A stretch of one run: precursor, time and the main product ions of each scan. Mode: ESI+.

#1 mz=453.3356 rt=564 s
165.082 8
187.039 45
188.036 8
205.047 5
207.060 5
218.161 5
275.155 4
288.031 5
341.203 4
372.981 4
391.355 5
406.147 5
407.202 7
410.904 4
411.370 5
435.387 5
450.074 5
453.333 100

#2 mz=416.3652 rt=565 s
150.067 12
151.075 52
152.080 8
177.091 5
191.105 12
205.124 5
416.365 100

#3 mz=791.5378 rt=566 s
87.045 10
99.084 11
115.076 8
117.087 8
157.119 17
175.131 10
235.160 17
291.216 6
293.200 6
311.293 20
365.133 22
408.842 6
739.523 6
768.538 7
787.517 10
788.057 8
788.544 11
788.887 7
789.059 52
789.545 41
789.629 8
791.534 100

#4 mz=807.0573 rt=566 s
87.043 9
99.082 8
137.106 6
157.120 13
175.138 7
233.173 11
235.161 8
287.184 8
497.600 8
557.880 7
727.472 11
756.687 7
802.604 7
803.500 9
803.584 7
803.622 7
804.081 20
804.520 7
804.579 21
805.083 10
805.530 26
807.060 100

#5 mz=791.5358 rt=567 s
99.081 13
108.088 10
117.089 7
157.126 8
166.128 8
206.144 9
215.163 8
233.181 9
262.204 5
264.183 5
273.205 6
365.137 7
371.248 5
445.227 5
748.455 6
748.505 7
764.535 7
768.521 12
788.529 17
789.050 25
789.557 38
791.535 100

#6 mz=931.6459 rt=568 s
81.031 3
117.091 4
175.131 3
273.187 3
313.202 3
389.248 3
505.333 3
563.374 2
564.370 3
677.428 2
679.459 4
737.497 4
879.944 3
880.275 4
880.603 3
901.611 3
927.688 3
928.162 4
928.616 4
929.162 11
929.679 16
931.646 100

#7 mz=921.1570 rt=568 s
87.042 30
99.078 29
115.077 31
117.090 100
157.127 28
175.135 61
215.142 39
247.931 46
302.209 32
321.930 32
389.267 32
621.421 47
677.974 48
679.463 43
737.492 29
789.986 45
853.584 43
916.616 39
917.133 30
917.628 48
918.984 30
919.308 31

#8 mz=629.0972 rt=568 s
81.031 13
117.091 26
137.106 13
175.133 8
186.122 13
190.901 14
215.146 13
244.173 13
261.148 8
267.178 11
322.209 14
351.728 10
389.253 16
438.292 16
445.281 8
496.831 8
563.391 8
621.417 9
625.471 9
627.449 11
627.491 45
629.096 100

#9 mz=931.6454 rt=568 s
117.090 2
175.131 2
215.149 2
233.175 3
331.230 2
389.261 2
447.292 2
505.335 3
621.414 4
737.504 2
795.555 3
853.578 2
880.276 2
880.611 3
881.308 2
921.653 2
928.178 2
928.665 3
929.171 25
929.293 2
929.667 28
931.643 100

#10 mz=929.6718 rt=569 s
117.090 21
175.131 23
215.145 14
418.800 13
447.296 14
505.336 13
561.356 26
563.376 22
621.422 23
679.463 34
737.502 30
738.501 15
795.543 29
853.586 13
875.916 14
880.612 22
911.620 13
912.638 16
927.195 19
927.703 13
928.159 27
929.670 100

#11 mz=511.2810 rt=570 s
142.939 100
143.937 6
157.125 5
172.073 7
508.602 5
511.285 14

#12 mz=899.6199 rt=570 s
81.030 8
87.044 52
115.074 13
157.119 9
233.176 11
244.166 8
447.291 8
841.576 18
841.917 26
842.251 33
842.591 15
849.579 8
878.600 26
879.099 44
879.498 8
879.599 18
880.115 8
895.693 9
896.652 16
897.149 19
897.639 17
899.625 100

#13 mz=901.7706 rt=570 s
87.061 17
108.106 2
117.113 3
145.112 3
200.159 2
203.170 5
261.220 2
647.510 2
765.640 2
841.756 2
842.073 6
842.417 2
842.752 2
878.771 10
879.263 9
879.768 4
898.867 4
899.294 25
899.620 2
899.792 21
900.114 3
901.774 100

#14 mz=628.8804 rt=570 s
81.048 3
108.106 2
117.112 9
157.148 2
175.165 3
186.158 3
215.188 2
233.221 5
244.215 2
247.878 4
248.211 3
306.265 3
371.312 4
447.383 8
487.416 3
496.421 2
505.438 4
563.477 4
564.485 3
621.535 4
625.591 5
628.882 100

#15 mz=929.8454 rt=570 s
117.114 20
157.129 11
157.154 13
233.220 13
337.171 15
389.331 14
505.429 12
563.481 17
619.518 11
621.529 26
679.593 34
737.651 22
738.650 10
795.697 23
853.748 17
854.754 11
911.791 11
912.811 10
926.887 12
927.361 10
928.329 14
929.848 100

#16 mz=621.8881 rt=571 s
81.048 28
115.096 62
117.113 100
175.169 43
215.191 44
228.189 25
228.862 27
244.212 38
247.879 30
267.226 37
273.235 49
389.322 45
409.347 74
429.363 36
438.374 45
447.379 40
448.384 27
467.403 37
505.426 50
619.199 29
619.484 75
619.520 66

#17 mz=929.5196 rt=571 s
99.119 9
115.119 8
117.136 18
175.201 9
186.192 8
331.339 8
337.232 8
389.401 13
447.465 11
505.533 17
563.589 13
621.650 15
622.650 9
679.720 15
737.786 11
795.845 12
796.853 7
853.903 12
911.976 9
927.041 14
927.540 15
929.522 100

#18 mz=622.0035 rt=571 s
81.061 56
99.117 42
117.136 100
175.199 43
215.228 34
233.264 40
247.923 70
273.287 45
286.972 31
302.318 38
305.994 27
326.013 26
389.398 45
409.424 24
447.464 65
496.519 30
505.527 45
563.589 43
618.980 24
619.312 24
619.607 92
619.672 30

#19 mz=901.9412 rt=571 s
81.063 2
87.077 15
99.119 3
175.200 2
200.199 2
203.204 3
319.336 2
475.473 2
765.790 2
816.365 3
841.881 3
842.229 4
842.566 4
878.933 7
879.424 6
879.931 6
897.979 2
899.294 3
899.462 23
899.814 2
899.959 27
901.942 100

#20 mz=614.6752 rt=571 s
81.061 28
87.076 30
99.117 24
108.125 34
115.120 18
117.134 100
137.159 32
157.184 40
175.199 80
186.199 27
195.227 34
195.878 14
204.235 20
215.230 31
233.264 33
313.322 23
389.396 22
427.446 22
447.468 23
563.588 21
612.122 20
612.654 25

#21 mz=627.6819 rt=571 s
81.063 56
99.117 52
117.135 78
157.182 69
175.199 100
247.931 35
267.276 61
273.290 53
286.961 37
306.323 34
313.320 36
325.342 42
389.400 69
409.425 45
438.957 62
447.465 33
467.485 42
505.527 54
621.654 70
621.997 56
625.719 48
627.690 36

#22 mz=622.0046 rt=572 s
81.062 63
117.136 100
175.198 53
186.196 54
215.224 61
233.264 31
244.260 65
247.927 92
267.279 43
351.359 37
389.398 38
409.421 44
409.924 31
438.452 43
438.957 34
447.462 71
467.489 39
505.531 55
563.584 32
618.980 50
619.602 77
619.664 39

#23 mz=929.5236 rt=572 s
99.118 18
117.134 19
157.182 10
175.201 12
233.263 10
337.229 10
389.397 32
447.461 17
505.528 16
506.531 11
563.592 20
621.653 29
622.655 12
679.720 25
737.780 18
738.775 10
795.846 19
796.849 11
853.903 17
911.966 11
927.038 11
929.520 100

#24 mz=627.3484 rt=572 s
81.061 41
99.117 78
101.132 38
117.135 82
186.196 40
228.903 41
233.264 54
235.744 35
247.921 78
267.276 48
286.980 37
302.317 35
305.987 74
313.323 48
351.366 40
380.398 46
409.425 67
447.463 70
505.528 73
563.584 45
621.646 100
625.716 50

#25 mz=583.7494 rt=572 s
95.120 25
117.136 29
125.147 55
135.168 39
137.182 39
139.166 100
143.161 33
149.185 39
157.181 31
163.210 25
164.984 29
167.206 44
195.248 29
199.242 41
200.251 24
213.262 29
263.177 25
283.315 32
337.248 32
529.701 47
547.721 69
581.494 58

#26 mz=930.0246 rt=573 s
87.077 5
99.117 6
117.136 6
175.200 5
233.266 10
389.400 8
447.466 14
505.527 14
506.529 5
563.588 15
621.656 14
679.718 17
737.780 12
795.843 11
796.846 7
853.912 8
854.912 5
927.045 10
927.542 8
928.057 5
928.512 10
930.021 100

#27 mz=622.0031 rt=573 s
81.062 68
115.118 39
117.135 92
186.193 42
215.226 49
233.262 42
244.258 42
247.924 52
248.262 37
267.281 43
273.291 48
331.337 37
371.385 39
389.398 37
409.420 35
438.452 56
447.462 64
467.485 38
505.523 46
525.556 36
563.589 39
619.600 100

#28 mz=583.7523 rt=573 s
81.100 59
95.121 34
109.139 41
111.122 76
125.148 49
135.166 43
139.165 100
149.190 42
158.185 28
181.227 35
186.196 27
210.268 28
213.261 30
227.289 33
247.929 31
299.375 54
529.689 37
530.718 37
547.720 36
581.498 34
581.591 30
581.782 53

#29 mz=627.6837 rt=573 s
87.078 43
99.117 100
115.119 33
117.134 85
175.201 37
186.192 46
215.229 81
233.266 45
244.261 37
247.924 49
248.263 49
267.281 36
302.330 33
306.319 48
325.351 37
389.398 71
447.466 62
448.467 42
503.506 30
505.522 58
563.589 33
621.653 67

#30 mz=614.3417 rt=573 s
81.061 26
87.076 39
99.117 41
108.128 75
115.120 20
117.135 88
137.157 60
157.182 41
166.190 57
175.198 100
186.195 22
195.877 22
204.234 17
215.232 54
233.262 54
273.293 23
291.326 28
313.321 20
389.395 22
447.456 21
611.615 22
612.109 19

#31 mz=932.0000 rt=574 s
99.117 1
117.135 1
175.199 1
233.267 1
244.259 1
389.402 1
447.463 1
505.528 2
563.594 2
621.658 2
622.661 1
679.720 3
737.785 2
795.852 2
853.911 1
911.983 1
928.514 1
929.009 1
929.433 1
929.523 16
930.023 17
932.001 100

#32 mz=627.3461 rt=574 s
99.117 67
101.134 33
117.135 96
175.200 59
186.195 52
215.233 47
247.926 70
267.281 54
306.321 41
313.318 38
325.343 35
351.361 34
389.402 56
409.425 44
409.912 34
438.456 36
445.450 42
447.461 36
505.526 91
563.595 71
621.656 100
622.663 38

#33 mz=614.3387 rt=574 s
81.063 27
87.078 42
99.118 22
101.133 28
108.127 100
117.134 79
137.159 75
157.181 35
166.194 34
175.202 71
186.198 19
195.878 50
215.230 46
224.256 34
233.265 57
234.273 21
234.926 19
273.289 24
389.397 29
447.467 32
563.587 23
612.131 25

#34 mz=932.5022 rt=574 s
99.117 1
115.119 1
117.134 1
157.180 1
175.200 1
389.401 1
447.464 2
505.525 2
563.588 2
621.654 2
679.719 3
680.721 1
737.785 3
738.790 1
795.849 2
796.849 1
853.910 1
911.970 1
929.520 16
930.023 16
930.526 10
932.501 100

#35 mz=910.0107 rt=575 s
87.077 43
99.117 29
101.135 20
108.125 29
115.120 33
117.135 92
137.160 23
157.184 29
159.197 24
175.200 100
195.223 15
204.231 17
233.264 89
234.268 16
262.299 41
262.798 11
291.327 39
291.831 17
320.363 14
349.388 23
367.414 15
910.021 12

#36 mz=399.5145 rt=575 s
83.080 8
83.114 5
97.101 94
107.128 13
109.106 100
109.142 9
110.112 7
123.129 20
137.147 4
147.170 8
161.192 6
175.213 4
183.185 4
187.216 6
213.248 8
215.262 5
283.356 6
295.156 4
299.276 12
339.322 5
343.123 4
397.479 5

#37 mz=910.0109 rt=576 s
87.076 43
99.117 24
101.135 38
108.126 35
115.118 46
117.134 94
137.161 17
157.181 45
159.195 26
166.193 23
175.200 100
204.232 36
224.255 19
233.264 57
233.766 15
262.295 40
262.799 38
291.330 35
320.360 28
349.397 27
367.414 16
407.452 16

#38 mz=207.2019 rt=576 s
83.090 11
124.133 7
125.118 3
148.142 31
149.131 3
165.130 3
165.176 63
166.158 15
167.166 7
207.203 100

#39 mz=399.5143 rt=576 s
79.085 9
83.080 21
95.123 11
97.101 72
98.105 8
105.072 15
109.107 100
110.109 8
119.132 8
121.075 7
123.129 15
123.164 7
135.130 8
149.189 18
177.195 9
215.260 14
217.241 14
227.265 17
231.256 9
255.307 25
283.262 7
299.269 18

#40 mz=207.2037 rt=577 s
83.092 6
84.075 4
124.134 18
148.144 48
165.177 84
166.160 36
167.163 6
207.203 100

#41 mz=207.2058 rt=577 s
84.075 4
124.135 19
148.144 39
165.177 86
166.161 17
166.183 8
207.203 100

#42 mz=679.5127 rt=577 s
142.994 8
337.233 46
338.235 8
365.276 100
366.277 25
367.283 4
677.670 15

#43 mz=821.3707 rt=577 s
81.061 8
99.118 20
108.127 10
115.118 8
117.134 10
157.184 20
175.199 14
177.188 8
233.257 6
262.301 7
293.315 10
295.300 6
407.460 6
764.480 14
764.820 11
797.866 10
798.359 7
817.912 6
818.390 21
818.888 27
819.387 16
821.372 100

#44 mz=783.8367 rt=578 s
81.062 10
87.079 13
99.121 8
117.137 14
157.182 8
175.202 11
273.288 10
325.343 7
371.380 6
447.468 17
505.528 9
563.583 9
621.660 8
737.791 8
779.799 8
779.864 8
780.804 7
780.848 8
781.516 15
781.846 23
782.194 16
783.836 100

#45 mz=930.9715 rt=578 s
87.076 12
117.136 5
175.201 6
302.323 4
389.399 7
447.460 7
505.530 7
563.590 10
564.595 4
621.652 9
622.665 5
679.721 15
680.725 4
737.787 10
795.847 9
853.907 6
907.973 9
908.463 6
921.515 7
928.499 27
928.999 27
930.979 100

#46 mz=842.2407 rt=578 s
81.065 5
87.078 8
117.133 5
305.994 6
447.465 5
467.492 7
467.987 5
497.020 4
525.563 5
554.584 5
583.624 5
612.647 7
621.649 5
737.772 9
783.836 6
784.175 5
784.515 8
784.838 6
795.850 6
840.249 20
840.590 26
842.240 100

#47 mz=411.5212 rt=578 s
77.067 16
83.117 100
95.121 24
97.094 22
97.112 27
109.101 21
109.143 15
119.130 15
129.122 22
135.168 16
137.146 18
139.180 22
157.166 20
161.161 18
173.163 18
175.173 15
188.216 16
213.242 28
270.302 20
272.310 17
295.041 15
327.395 32

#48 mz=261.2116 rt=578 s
82.975 5
91.012 8
116.009 8
117.015 5
150.159 5
210.966 5
212.958 6
220.971 10
238.968 9
261.208 100

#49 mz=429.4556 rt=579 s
149.123 3
163.143 8
164.116 3
165.123 44
166.125 4
175.145 2
177.124 3
191.143 5
205.161 7
219.181 6
233.197 2
427.384 4
429.454 100

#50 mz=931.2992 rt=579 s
87.061 14
99.099 3
117.114 7
175.166 3
389.323 5
447.384 4
563.488 7
564.487 4
621.536 12
679.597 8
737.640 4
795.700 6
796.696 3
853.752 6
907.791 6
908.286 9
908.786 4
911.807 3
928.321 26
928.821 20
929.343 47
931.301 100

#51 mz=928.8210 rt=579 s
81.049 12
87.060 82
99.097 15
117.114 25
157.132 12
331.268 15
447.376 18
563.484 28
621.536 25
679.589 35
680.598 12
737.643 28
795.693 31
796.706 13
853.741 20
907.794 45
908.282 32
908.796 16
925.844 31
926.340 17
926.839 36
928.822 100

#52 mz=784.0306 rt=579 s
87.061 11
99.101 5
101.114 6
175.167 7
233.220 9
409.342 6
445.328 6
467.897 4
496.425 8
496.927 6
505.425 5
554.980 4
621.543 5
679.586 6
738.645 5
780.043 4
780.700 5
781.354 10
781.718 7
782.029 20
782.368 18
784.023 100

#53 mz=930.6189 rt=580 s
87.045 10
99.080 4
175.132 3
389.251 4
505.332 7
563.380 3
621.420 6
679.466 3
737.504 4
795.554 5
853.586 3
880.626 2
907.618 10
908.124 8
908.625 6
909.132 3
911.631 4
926.677 4
927.168 3
928.146 23
928.648 29
930.622 100

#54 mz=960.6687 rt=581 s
99.081 2
175.134 2
233.170 2
337.101 3
390.262 2
505.342 4
563.376 1
621.423 3
623.402 2
679.455 3
737.503 1
795.536 2
851.581 1
911.617 2
956.707 1
957.174 3
957.294 2
957.681 5
958.120 2
958.186 15
958.691 12
960.664 100

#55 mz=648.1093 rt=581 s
117.090 5
273.189 4
337.104 100
338.107 8
505.336 5
645.516 4
648.108 63

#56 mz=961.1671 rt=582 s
81.030 2
115.075 2
117.092 2
175.134 2
389.775 2
447.290 3
505.337 2
591.270 2
619.400 2
621.421 2
679.460 3
680.462 2
737.497 4
795.548 3
853.583 2
957.180 3
957.700 4
958.182 16
958.685 16
959.200 9
959.661 31
961.169 100

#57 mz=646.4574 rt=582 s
81.031 11
117.090 32
157.123 10
175.135 13
186.130 11
215.147 14
233.174 10
244.167 10
247.832 14
273.186 18
286.868 8
325.224 8
331.227 14
337.104 100
371.235 8
380.755 9
408.263 8
438.290 9
447.297 20
503.324 8
621.420 9
646.452 15

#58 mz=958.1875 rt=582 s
81.030 14
99.080 21
115.075 31
117.091 25
175.131 27
215.146 19
389.253 15
447.296 18
505.335 20
563.354 14
564.383 25
621.423 30
622.424 18
679.461 26
737.498 35
795.546 28
796.542 23
842.242 15
854.583 15
913.632 15
956.214 19
958.192 100

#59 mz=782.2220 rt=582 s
87.045 28
99.081 28
115.075 30
117.090 25
175.135 31
215.147 23
233.174 23
255.159 23
389.257 21
409.264 22
438.283 23
496.341 21
505.338 25
525.360 27
554.379 29
621.418 32
679.458 22
737.515 23
779.522 51
779.859 26
780.187 24
782.222 100

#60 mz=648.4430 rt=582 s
81.032 3
99.080 3
117.090 5
175.131 3
186.124 4
215.147 3
247.831 4
248.164 4
267.181 3
305.871 3
325.221 3
337.105 63
338.110 8
447.295 3
505.335 3
621.419 3
646.435 3
648.443 100

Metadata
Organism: Homo sapiens
Mass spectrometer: maXis
Sample: material: feces
Title: Danone fermentation study
Keywords: fecal, fermentation, fermented foods
